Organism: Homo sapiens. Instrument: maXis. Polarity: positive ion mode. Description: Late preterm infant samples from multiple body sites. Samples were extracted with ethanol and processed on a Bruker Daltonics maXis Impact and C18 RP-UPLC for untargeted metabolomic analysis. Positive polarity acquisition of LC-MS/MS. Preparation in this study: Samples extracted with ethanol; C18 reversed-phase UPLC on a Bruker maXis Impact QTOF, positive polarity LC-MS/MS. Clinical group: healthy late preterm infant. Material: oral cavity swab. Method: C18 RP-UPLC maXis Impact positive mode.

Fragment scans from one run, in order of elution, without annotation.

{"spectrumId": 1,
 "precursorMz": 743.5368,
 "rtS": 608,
 "productMz": [99.081, 115.077, 117.092, 157.123, 175.134, 184.074, 186.125, 215.145, 233.178, 244.170, 313.202, 371.245, 380.251, 389.255, 409.273, 409.771, 438.291, 438.793, 447.296, 467.315, 467.815, 496.334, 496.840, 505.340, 525.354, 525.860, 554.378, 554.880, 563.384, 583.396, 603.538, 621.424, 679.465, 680.475, 737.509, 738.513],
 "intensity": [29, 25, 85, 31, 62, 36, 36, 30, 68, 30, 38, 34, 67, 58, 72, 28, 100, 54, 89, 87, 34, 87, 27, 65, 51, 36, 36, 32, 73, 24, 25, 62, 63, 33, 79, 25]}

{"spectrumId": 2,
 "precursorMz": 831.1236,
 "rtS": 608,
 "productMz": [87.045, 99.082, 108.087, 115.076, 117.092, 157.107, 157.124, 175.135, 186.127, 233.177, 291.222, 313.204, 331.214, 371.248, 387.239, 389.255, 390.260, 445.282, 447.298, 448.303, 487.330, 505.339, 506.345, 561.364, 563.382, 564.389, 619.407, 621.423, 622.431, 679.471, 680.473, 737.510, 738.515, 795.549, 796.555, 829.568],
 "intensity": [9, 17, 10, 26, 44, 15, 22, 42, 21, 23, 8, 9, 12, 7, 8, 32, 6, 9, 36, 7, 7, 35, 11, 7, 30, 8, 6, 32, 8, 26, 12, 23, 8, 20, 10, 100]}

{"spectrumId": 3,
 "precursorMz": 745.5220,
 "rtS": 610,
 "productMz": [117.092, 157.107, 157.123, 175.135, 186.126, 233.179, 313.201, 331.212, 351.231, 371.246, 380.251, 389.255, 409.272, 438.294, 438.801, 447.297, 467.315, 467.818, 496.335, 496.838, 505.342, 525.358, 525.860, 554.377, 554.880, 563.382, 564.389, 583.403, 583.905, 612.424, 621.424, 622.431, 679.463, 737.513, 738.514, 745.523],
 "intensity": [10, 6, 5, 7, 7, 5, 6, 6, 5, 4, 10, 11, 13, 14, 7, 14, 15, 6, 14, 8, 9, 9, 5, 9, 4, 9, 4, 5, 4, 4, 8, 4, 12, 10, 6, 100]}

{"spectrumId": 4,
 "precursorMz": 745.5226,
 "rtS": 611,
 "productMz": [99.081, 117.092, 157.109, 157.124, 175.136, 186.125, 215.149, 233.177, 313.203, 351.230, 380.251, 380.752, 389.257, 409.274, 409.772, 438.294, 438.793, 447.298, 467.315, 467.813, 496.335, 496.838, 505.339, 525.354, 525.860, 554.384, 554.883, 563.380, 583.400, 583.902, 621.425, 679.465, 680.475, 737.511, 738.516, 745.523],
 "intensity": [4, 9, 4, 6, 8, 8, 4, 5, 4, 7, 9, 5, 11, 16, 9, 18, 8, 12, 13, 10, 15, 8, 11, 14, 7, 9, 7, 9, 6, 4, 13, 15, 5, 13, 6, 100]}

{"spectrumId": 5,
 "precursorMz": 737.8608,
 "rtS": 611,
 "productMz": [87.045, 99.082, 115.076, 117.092, 157.106, 157.123, 166.129, 175.135, 186.126, 215.149, 233.178, 291.220, 331.214, 351.228, 371.243, 380.252, 380.751, 389.256, 409.272, 411.368, 429.287, 438.294, 438.795, 447.297, 467.314, 467.814, 496.339, 496.839, 505.341, 525.355, 525.858, 554.377, 563.382, 583.397, 621.427, 679.463],
 "intensity": [31, 47, 36, 99, 40, 47, 29, 62, 34, 24, 53, 23, 22, 33, 34, 57, 23, 65, 73, 22, 24, 79, 39, 79, 100, 27, 68, 32, 89, 50, 23, 35, 65, 29, 60, 51]}

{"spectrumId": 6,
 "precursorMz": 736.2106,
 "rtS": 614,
 "productMz": [87.045, 99.083, 108.087, 115.076, 117.092, 157.105, 157.126, 175.135, 186.126, 233.176, 313.202, 351.230, 371.248, 380.252, 380.751, 389.255, 409.274, 409.774, 438.294, 438.792, 447.296, 448.307, 467.313, 467.815, 496.335, 496.836, 505.342, 525.361, 525.861, 553.366, 554.380, 554.878, 563.381, 583.405, 621.425, 679.469],
 "intensity": [25, 18, 30, 34, 100, 25, 52, 81, 38, 38, 22, 21, 20, 45, 19, 57, 47, 29, 86, 41, 70, 17, 76, 30, 69, 39, 70, 55, 26, 17, 35, 27, 36, 24, 44, 52]}

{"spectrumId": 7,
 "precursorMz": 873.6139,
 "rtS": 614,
 "productMz": [99.082, 115.078, 117.092, 157.108, 157.123, 175.135, 186.127, 215.148, 233.176, 244.169, 273.190, 291.218, 313.201, 331.215, 371.244, 389.255, 390.259, 445.278, 447.295, 448.299, 505.341, 506.340, 561.364, 563.381, 564.388, 621.423, 622.428, 679.464, 680.469, 737.507, 738.512, 795.553, 796.554, 853.596, 854.598, 873.612],
 "intensity": [2, 2, 5, 3, 4, 5, 7, 3, 3, 3, 1, 2, 2, 3, 1, 5, 2, 1, 7, 2, 8, 2, 2, 9, 3, 7, 2, 7, 3, 5, 3, 4, 2, 2, 1, 100]}

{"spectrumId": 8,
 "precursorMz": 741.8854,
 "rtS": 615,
 "productMz": [99.082, 117.093, 157.107, 157.123, 175.135, 186.127, 215.148, 233.177, 313.202, 331.213, 351.230, 371.243, 380.251, 380.752, 389.255, 409.272, 409.773, 438.293, 438.795, 447.296, 467.314, 467.818, 496.335, 496.836, 505.341, 525.357, 525.860, 554.380, 554.881, 563.383, 583.400, 621.424, 679.468, 680.469, 737.507, 738.512],
 "intensity": [28, 66, 47, 36, 61, 56, 28, 39, 32, 30, 32, 27, 58, 35, 71, 64, 51, 90, 58, 94, 100, 48, 75, 49, 74, 66, 32, 58, 39, 66, 34, 59, 74, 29, 66, 32]}

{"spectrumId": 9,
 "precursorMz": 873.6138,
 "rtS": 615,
 "productMz": [87.045, 99.081, 115.076, 117.092, 157.107, 157.123, 175.135, 186.126, 215.148, 233.179, 244.169, 273.190, 331.219, 371.243, 389.255, 445.286, 447.297, 448.303, 503.328, 505.340, 506.344, 561.368, 563.381, 564.383, 619.412, 621.424, 622.428, 679.468, 680.474, 737.508, 738.513, 795.550, 796.553, 853.593, 871.134, 873.613],
 "intensity": [2, 3, 2, 6, 3, 3, 6, 5, 3, 3, 2, 2, 2, 1, 6, 1, 7, 2, 1, 8, 3, 1, 7, 2, 1, 7, 3, 6, 2, 6, 2, 5, 2, 3, 1, 100]}

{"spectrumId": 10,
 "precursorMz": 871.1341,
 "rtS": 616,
 "productMz": [99.081, 115.077, 117.092, 157.109, 157.123, 175.135, 186.127, 206.144, 215.150, 233.177, 244.169, 273.190, 291.218, 313.201, 331.215, 389.257, 445.280, 447.297, 448.301, 505.341, 506.344, 561.363, 563.380, 564.387, 619.408, 621.423, 622.427, 679.467, 680.469, 737.509, 738.516, 795.552, 796.555, 853.594, 854.600, 871.131],
 "intensity": [38, 34, 100, 30, 45, 88, 55, 19, 38, 51, 19, 23, 25, 20, 20, 58, 15, 82, 19, 75, 21, 14, 81, 30, 14, 68, 25, 71, 28, 69, 28, 43, 26, 32, 18, 15]}

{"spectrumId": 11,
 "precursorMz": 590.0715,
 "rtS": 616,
 "productMz": [117.092, 174.074, 175.071, 203.097, 204.097, 209.036, 232.121, 247.050, 249.066, 261.139, 307.100, 313.202, 331.212, 351.227, 365.150, 371.239, 380.253, 389.256, 409.266, 409.773, 438.288, 438.798, 447.300, 467.314, 505.337, 506.342, 525.362, 563.383, 564.387, 587.543, 590.071],
 "intensity": [2, 3, 2, 5, 2, 2, 3, 4, 4, 2, 2, 2, 2, 2, 5, 3, 3, 5, 2, 2, 3, 2, 6, 2, 5, 3, 2, 4, 2, 2, 100]}

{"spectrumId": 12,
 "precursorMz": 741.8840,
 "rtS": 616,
 "productMz": [115.077, 117.092, 157.105, 157.125, 175.135, 186.127, 215.149, 233.178, 313.201, 331.212, 371.244, 380.250, 380.750, 389.255, 409.273, 409.776, 438.292, 438.797, 447.297, 467.313, 467.812, 496.335, 496.837, 505.339, 525.358, 525.856, 554.379, 554.877, 563.381, 583.399, 583.901, 621.424, 622.429, 679.469, 737.509, 738.515],
 "intensity": [32, 97, 30, 34, 58, 57, 30, 51, 36, 29, 35, 65, 39, 74, 68, 45, 100, 52, 84, 98, 68, 72, 32, 73, 72, 45, 38, 28, 74, 47, 31, 59, 30, 72, 85, 37]}

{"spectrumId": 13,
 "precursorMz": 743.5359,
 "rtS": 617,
 "productMz": [99.082, 108.088, 117.093, 157.124, 175.135, 186.126, 233.177, 313.201, 331.213, 351.231, 371.245, 380.250, 380.752, 389.256, 409.273, 409.774, 438.293, 438.794, 447.297, 448.300, 467.312, 467.818, 496.332, 496.835, 505.343, 525.357, 525.859, 554.374, 554.880, 563.380, 583.399, 621.424, 679.469, 680.468, 737.506, 738.509],
 "intensity": [35, 32, 70, 37, 62, 45, 54, 31, 30, 29, 37, 63, 33, 65, 95, 53, 82, 40, 100, 29, 81, 50, 71, 53, 74, 67, 32, 37, 29, 70, 32, 71, 83, 34, 81, 39]}

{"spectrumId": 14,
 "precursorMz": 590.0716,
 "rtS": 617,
 "productMz": [117.093, 157.102, 174.075, 175.073, 175.136, 203.096, 204.093, 209.035, 232.117, 247.053, 249.062, 307.108, 331.216, 351.226, 365.151, 371.240, 389.257, 390.262, 409.272, 423.191, 438.293, 445.283, 447.301, 467.313, 467.808, 481.234, 496.335, 505.338, 563.384, 564.385, 587.557, 590.072],
 "intensity": [3, 2, 5, 2, 3, 4, 2, 3, 5, 2, 3, 1, 3, 2, 3, 1, 6, 2, 3, 2, 3, 2, 6, 2, 1, 3, 2, 5, 5, 2, 2, 100]}

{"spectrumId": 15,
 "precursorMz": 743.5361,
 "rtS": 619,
 "productMz": [99.081, 115.076, 117.093, 157.124, 175.134, 186.128, 215.149, 233.179, 273.192, 313.203, 351.231, 371.244, 380.251, 380.753, 389.254, 409.273, 409.774, 438.292, 438.795, 447.298, 467.314, 467.818, 496.334, 496.838, 505.343, 525.358, 525.858, 554.377, 563.380, 583.402, 621.426, 622.427, 679.468, 680.470, 737.511, 738.515],
 "intensity": [36, 31, 81, 39, 68, 50, 32, 48, 27, 35, 30, 34, 59, 35, 77, 100, 46, 93, 51, 99, 95, 44, 84, 43, 83, 57, 41, 58, 61, 33, 80, 26, 82, 28, 98, 35]}

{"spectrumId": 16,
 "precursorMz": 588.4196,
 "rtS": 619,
 "productMz": [117.093, 155.079, 157.104, 161.086, 174.074, 175.073, 175.132, 203.096, 209.034, 232.117, 233.178, 249.065, 261.142, 313.199, 331.215, 351.232, 371.244, 380.253, 389.254, 409.274, 429.283, 438.294, 447.300, 448.296, 467.309, 496.339, 505.337, 539.285, 558.023, 563.382, 564.381],
 "intensity": [82, 58, 31, 28, 66, 54, 27, 57, 28, 80, 38, 55, 31, 45, 51, 55, 56, 45, 100, 51, 28, 82, 97, 33, 39, 38, 57, 43, 28, 85, 27]}

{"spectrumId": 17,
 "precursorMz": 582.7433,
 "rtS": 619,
 "productMz": [89.062, 99.083, 108.086, 115.078, 117.092, 157.107, 174.076, 175.135, 177.116, 203.096, 215.147, 233.175, 313.202, 331.213, 342.227, 351.232, 371.241, 380.248, 389.258, 409.273, 409.770, 429.286, 438.294, 438.793, 447.295, 448.300, 467.313, 496.337, 503.324, 505.341, 525.855, 554.385, 554.888, 561.362, 563.381, 580.398],
 "intensity": [22, 28, 23, 30, 66, 21, 37, 25, 17, 27, 18, 27, 54, 40, 25, 30, 27, 47, 93, 41, 29, 23, 53, 33, 100, 38, 69, 42, 27, 77, 18, 17, 17, 17, 38, 18]}

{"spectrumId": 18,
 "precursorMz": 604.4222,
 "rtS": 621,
 "productMz": [89.059, 133.088, 144.078, 166.093, 177.114, 188.106, 210.117, 221.139, 333.193, 337.113, 365.139, 419.228, 569.318, 601.197, 601.495, 604.423],
 "intensity": [4, 5, 2, 2, 4, 3, 2, 2, 2, 2, 4, 2, 2, 2, 2, 100]}

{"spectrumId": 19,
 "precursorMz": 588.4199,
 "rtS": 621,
 "productMz": [99.083, 155.081, 174.075, 175.073, 175.133, 186.129, 203.096, 232.117, 233.112, 247.046, 249.068, 261.136, 305.176, 313.202, 331.209, 337.108, 380.250, 389.254, 409.276, 409.770, 438.292, 447.296, 448.300, 496.334, 496.843, 505.341, 506.337, 525.363, 563.391],
 "intensity": [30, 75, 51, 46, 23, 31, 49, 26, 27, 31, 38, 33, 26, 35, 30, 27, 25, 100, 51, 31, 61, 80, 31, 27, 35, 93, 24, 26, 79]}

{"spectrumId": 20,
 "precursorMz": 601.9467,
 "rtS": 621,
 "productMz": [89.059, 99.080, 133.086, 144.077, 174.075, 177.114, 249.070, 337.106, 365.137],
 "intensity": [46, 14, 100, 33, 16, 45, 17, 15, 29]}

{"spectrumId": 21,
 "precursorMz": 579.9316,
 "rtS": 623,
 "productMz": [89.061, 133.085, 175.138, 177.112, 233.176, 313.202, 331.219, 351.727, 380.254, 389.260, 409.275, 438.282, 447.298, 467.303, 467.817, 505.345, 563.377, 577.408],
 "intensity": [96, 64, 37, 40, 34, 42, 35, 29, 80, 100, 41, 53, 70, 29, 41, 50, 61, 28]}

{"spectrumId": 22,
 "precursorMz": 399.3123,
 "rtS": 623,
 "productMz": [115.966, 133.976, 144.141, 396.422, 397.301, 397.426, 399.312],
 "intensity": [4, 5, 8, 11, 3, 6, 100]}

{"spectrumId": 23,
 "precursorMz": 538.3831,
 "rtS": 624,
 "productMz": [89.060, 133.087, 144.080, 177.113, 226.894, 280.871, 282.280, 283.285, 290.799, 309.815, 318.795, 319.801, 326.821, 336.806, 337.809, 343.829, 354.814, 363.797, 381.804, 399.813, 408.789, 415.804, 426.801, 427.802, 444.814, 453.792, 471.806, 481.261, 489.809, 490.814, 507.816, 520.520, 525.286, 536.623, 538.383],
 "intensity": [4, 4, 3, 7, 4, 6, 5, 2, 2, 3, 6, 4, 3, 11, 4, 2, 6, 8, 20, 2, 3, 4, 19, 2, 6, 2, 3, 2, 5, 2, 2, 3, 4, 3, 100]}

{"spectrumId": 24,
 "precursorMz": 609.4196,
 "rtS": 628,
 "productMz": [99.081, 117.093, 155.078, 174.075, 175.134, 186.126, 203.095, 232.114, 233.114, 249.065, 261.139, 262.136, 307.108, 313.202, 371.245, 380.246, 387.244, 389.253, 409.275, 438.289, 438.794, 445.285, 447.296, 448.303, 467.314, 467.816, 496.337, 505.336, 506.346, 525.363, 554.376, 563.383, 609.419],
 "intensity": [3, 4, 2, 4, 3, 4, 2, 2, 2, 2, 3, 2, 2, 3, 2, 3, 2, 8, 5, 3, 2, 2, 8, 2, 2, 2, 3, 6, 2, 2, 2, 5, 100]}

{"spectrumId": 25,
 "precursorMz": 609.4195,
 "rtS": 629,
 "productMz": [115.076, 117.091, 155.082, 174.075, 175.072, 175.136, 203.095, 204.094, 232.116, 233.177, 247.048, 249.064, 261.136, 313.200, 331.210, 365.150, 371.242, 380.250, 389.255, 390.254, 409.270, 438.291, 438.794, 447.297, 467.314, 467.812, 496.335, 496.842, 503.323, 505.337, 506.344, 563.380, 597.321, 609.420],
 "intensity": [2, 4, 1, 2, 3, 3, 2, 2, 5, 2, 1, 3, 2, 2, 2, 3, 2, 3, 7, 2, 5, 4, 2, 7, 2, 2, 3, 2, 1, 7, 2, 5, 2, 100]}

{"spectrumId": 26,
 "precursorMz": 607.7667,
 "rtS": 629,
 "productMz": [81.031, 117.093, 157.105, 174.074, 175.135, 186.127, 203.095, 215.148, 232.118, 233.116, 233.180, 261.135, 313.202, 331.210, 371.243, 380.251, 380.748, 389.257, 390.258, 409.268, 438.289, 438.795, 445.284, 447.298, 467.312, 467.816, 496.333, 503.319, 505.340, 506.342, 525.355, 563.381, 564.388],
 "intensity": [20, 43, 19, 44, 38, 31, 35, 27, 29, 23, 21, 24, 38, 27, 25, 39, 21, 62, 21, 50, 47, 34, 22, 97, 42, 25, 27, 20, 84, 26, 26, 100, 25]}

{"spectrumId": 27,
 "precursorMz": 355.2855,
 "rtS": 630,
 "productMz": [105.034, 355.285],
 "intensity": [5, 100]}

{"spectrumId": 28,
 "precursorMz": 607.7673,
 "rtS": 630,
 "productMz": [99.079, 117.091, 155.082, 157.106, 174.073, 175.136, 186.125, 203.096, 215.151, 232.118, 233.179, 249.066, 261.138, 313.204, 331.212, 351.229, 371.245, 380.247, 389.256, 409.269, 409.776, 438.290, 438.795, 445.276, 447.294, 448.302, 467.315, 467.812, 496.335, 503.322, 505.340, 506.345, 563.384, 564.389],
 "intensity": [19, 56, 22, 18, 27, 29, 19, 23, 18, 47, 18, 21, 18, 44, 33, 24, 35, 37, 82, 32, 20, 48, 29, 18, 91, 21, 44, 21, 47, 21, 78, 24, 100, 19]}

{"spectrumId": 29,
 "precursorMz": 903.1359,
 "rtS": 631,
 "productMz": [87.046, 99.081, 115.076, 117.092, 157.105, 157.124, 175.134, 186.127, 206.144, 215.149, 233.178, 244.170, 273.190, 331.215, 389.256, 429.288, 447.298, 448.300, 505.340, 506.342, 563.381, 564.388, 621.424, 622.425, 679.467, 680.466, 737.508, 738.514, 795.551, 796.554, 853.594, 854.596, 900.159, 900.655, 901.628, 903.135],
 "intensity": [2, 3, 2, 6, 3, 3, 6, 6, 2, 4, 4, 3, 2, 2, 5, 2, 7, 2, 7, 2, 8, 2, 8, 3, 9, 4, 8, 4, 6, 3, 3, 2, 2, 3, 6, 100]}

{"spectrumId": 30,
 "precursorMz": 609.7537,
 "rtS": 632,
 "productMz": [117.092, 154.060, 155.080, 174.075, 175.134, 186.127, 203.094, 232.117, 249.062, 261.137, 307.108, 313.203, 331.212, 351.227, 365.149, 371.243, 380.244, 380.750, 389.255, 390.257, 409.272, 409.771, 429.289, 438.292, 447.297, 448.298, 467.310, 467.813, 496.331, 505.341, 506.341, 525.356, 539.281, 563.384, 564.381, 609.753],
 "intensity": [4, 2, 2, 4, 2, 2, 2, 3, 3, 2, 2, 2, 2, 2, 2, 2, 3, 2, 9, 2, 3, 1, 2, 5, 8, 3, 5, 2, 2, 9, 2, 3, 2, 6, 2, 100]}

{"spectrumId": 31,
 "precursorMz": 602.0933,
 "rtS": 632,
 "productMz": [87.046, 99.080, 115.075, 117.092, 157.107, 157.126, 175.135, 186.126, 313.201, 319.191, 322.210, 331.213, 342.225, 351.232, 371.247, 380.250, 380.753, 387.242, 389.255, 390.257, 409.270, 409.774, 438.291, 438.795, 447.297, 448.299, 467.315, 467.816, 496.340, 496.838, 505.340, 506.345, 525.359, 563.382, 564.384, 574.395],
 "intensity": [14, 14, 28, 62, 13, 17, 49, 24, 32, 16, 14, 28, 18, 29, 30, 52, 32, 16, 100, 13, 62, 22, 59, 28, 90, 29, 45, 20, 27, 17, 68, 24, 21, 45, 12, 15]}

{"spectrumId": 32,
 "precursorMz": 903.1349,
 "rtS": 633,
 "productMz": [81.031, 99.081, 115.077, 117.093, 157.106, 157.124, 175.136, 186.126, 215.148, 233.178, 244.166, 273.189, 331.217, 389.255, 390.255, 447.297, 448.300, 505.341, 506.342, 563.381, 564.387, 621.422, 622.428, 677.449, 679.466, 680.471, 681.475, 737.508, 738.517, 795.554, 796.554, 853.595, 854.605, 900.657, 901.633, 903.137],
 "intensity": [1, 4, 3, 6, 4, 4, 6, 6, 2, 3, 2, 2, 2, 6, 1, 7, 2, 7, 2, 9, 2, 9, 2, 1, 9, 4, 2, 9, 4, 6, 3, 4, 2, 2, 4, 100]}

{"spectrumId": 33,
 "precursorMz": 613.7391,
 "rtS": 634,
 "productMz": [155.080, 174.073, 175.072, 183.078, 191.023, 203.096, 204.093, 209.034, 211.033, 232.116, 233.117, 247.051, 249.067, 251.063, 261.138, 307.112, 347.144, 365.149, 389.254, 423.195, 447.297, 481.229, 505.336, 541.276, 563.383, 564.385, 597.319, 598.321, 599.312, 610.087, 610.357, 610.423, 610.757, 611.091, 611.420],
 "intensity": [10, 19, 11, 7, 8, 23, 9, 15, 11, 14, 7, 15, 16, 8, 13, 19, 7, 16, 9, 18, 9, 11, 14, 10, 20, 7, 11, 8, 7, 59, 8, 100, 43, 19, 7]}

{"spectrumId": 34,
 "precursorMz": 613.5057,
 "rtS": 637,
 "productMz": [89.060, 99.082, 117.092, 133.088, 155.079, 174.075, 175.072, 191.025, 203.095, 209.031, 232.117, 233.114, 247.050, 249.063, 251.061, 261.137, 307.106, 347.141, 365.149, 389.256, 423.192, 447.293, 481.234, 505.340, 539.280, 563.378, 564.389, 597.312, 609.750, 610.089, 610.365, 610.423, 610.756, 611.087, 611.414, 613.507],
 "intensity": [2, 2, 3, 2, 4, 8, 2, 2, 4, 2, 3, 2, 2, 3, 3, 3, 4, 2, 6, 3, 4, 2, 3, 3, 2, 5, 2, 2, 9, 44, 2, 28, 7, 2, 2, 100]}

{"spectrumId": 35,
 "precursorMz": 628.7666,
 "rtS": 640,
 "productMz": [99.082, 117.092, 157.106, 157.126, 161.086, 174.076, 175.134, 233.175, 247.050, 313.204, 317.177, 331.208, 351.227, 371.245, 380.252, 389.254, 409.276, 409.774, 438.293, 438.793, 447.298, 448.303, 467.314, 467.816, 496.330, 496.833, 503.319, 505.336, 525.362, 525.861, 563.383, 564.382, 619.406, 621.429, 622.432, 628.766],
 "intensity": [2, 5, 3, 2, 2, 4, 4, 2, 2, 3, 3, 3, 2, 2, 3, 5, 5, 3, 6, 2, 10, 2, 4, 3, 3, 3, 2, 7, 3, 3, 6, 3, 2, 5, 2, 100]}

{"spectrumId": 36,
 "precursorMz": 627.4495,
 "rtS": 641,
 "productMz": [117.092, 157.104, 157.127, 174.074, 175.136, 186.127, 203.097, 204.092, 233.178, 313.202, 317.176, 331.209, 351.229, 371.242, 380.251, 389.253, 409.270, 409.772, 429.287, 438.294, 438.792, 445.277, 447.297, 467.315, 467.813, 496.327, 505.344, 506.340, 525.353, 554.375, 563.383, 564.383, 621.427, 622.430, 624.040],
 "intensity": [49, 28, 19, 29, 39, 23, 22, 18, 22, 45, 29, 25, 36, 34, 46, 63, 62, 25, 22, 38, 22, 29, 100, 29, 30, 18, 53, 26, 31, 21, 77, 20, 76, 30, 83]}

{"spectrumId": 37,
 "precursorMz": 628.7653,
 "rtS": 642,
 "productMz": [99.082, 115.075, 117.092, 174.076, 175.136, 186.125, 203.095, 232.117, 233.178, 249.069, 313.200, 317.174, 331.211, 351.229, 371.245, 380.249, 389.254, 409.273, 409.774, 438.293, 438.795, 447.298, 448.303, 467.315, 467.817, 496.336, 496.836, 505.339, 506.340, 525.359, 554.378, 563.379, 564.384, 621.424, 622.428, 628.766],
 "intensity": [2, 2, 5, 3, 3, 2, 2, 3, 2, 2, 2, 3, 3, 2, 2, 3, 7, 4, 2, 5, 4, 9, 2, 5, 3, 3, 2, 8, 2, 2, 2, 7, 3, 8, 2, 100]}

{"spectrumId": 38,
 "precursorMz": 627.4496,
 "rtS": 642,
 "productMz": [115.076, 117.092, 157.126, 175.135, 186.128, 232.116, 233.178, 313.201, 331.211, 351.230, 371.244, 380.251, 380.753, 387.237, 389.255, 390.254, 409.271, 409.777, 429.287, 438.295, 438.795, 447.297, 448.301, 467.316, 467.817, 496.334, 496.839, 503.326, 505.336, 506.343, 525.857, 563.381, 619.411, 621.425, 622.427, 624.040],
 "intensity": [26, 57, 22, 27, 22, 20, 18, 32, 25, 26, 31, 60, 21, 20, 92, 20, 43, 26, 25, 51, 22, 100, 31, 58, 25, 28, 23, 23, 74, 19, 22, 64, 18, 75, 27, 44]}

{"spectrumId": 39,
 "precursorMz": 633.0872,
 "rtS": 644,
 "productMz": [99.082, 117.092, 154.055, 155.080, 174.073, 175.072, 203.095, 204.096, 207.017, 209.033, 232.117, 233.111, 247.049, 249.063, 251.061, 261.136, 262.135, 290.158, 305.089, 307.105, 347.144, 365.150, 423.191, 447.293, 481.235, 483.229, 505.341, 539.275, 563.381, 597.322, 621.422, 629.102, 629.436, 629.769, 630.102, 630.438],
 "intensity": [7, 6, 4, 6, 14, 5, 10, 5, 5, 8, 14, 6, 8, 11, 4, 7, 4, 7, 5, 10, 4, 12, 8, 7, 9, 6, 13, 10, 12, 6, 12, 13, 76, 100, 44, 12]}

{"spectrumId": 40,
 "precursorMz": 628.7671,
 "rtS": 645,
 "productMz": [115.077, 117.092, 157.124, 174.072, 175.135, 186.126, 203.096, 232.116, 233.178, 249.066, 261.137, 313.201, 331.214, 371.244, 380.249, 389.254, 390.260, 409.271, 409.776, 438.292, 438.795, 447.296, 448.298, 467.311, 467.818, 496.333, 496.836, 505.338, 506.342, 525.356, 554.376, 563.382, 564.383, 621.423, 622.427, 628.766],
 "intensity": [2, 5, 2, 3, 3, 2, 2, 2, 2, 2, 2, 4, 3, 2, 5, 8, 2, 4, 3, 5, 3, 9, 2, 5, 2, 3, 2, 9, 3, 3, 2, 8, 3, 8, 3, 100]}
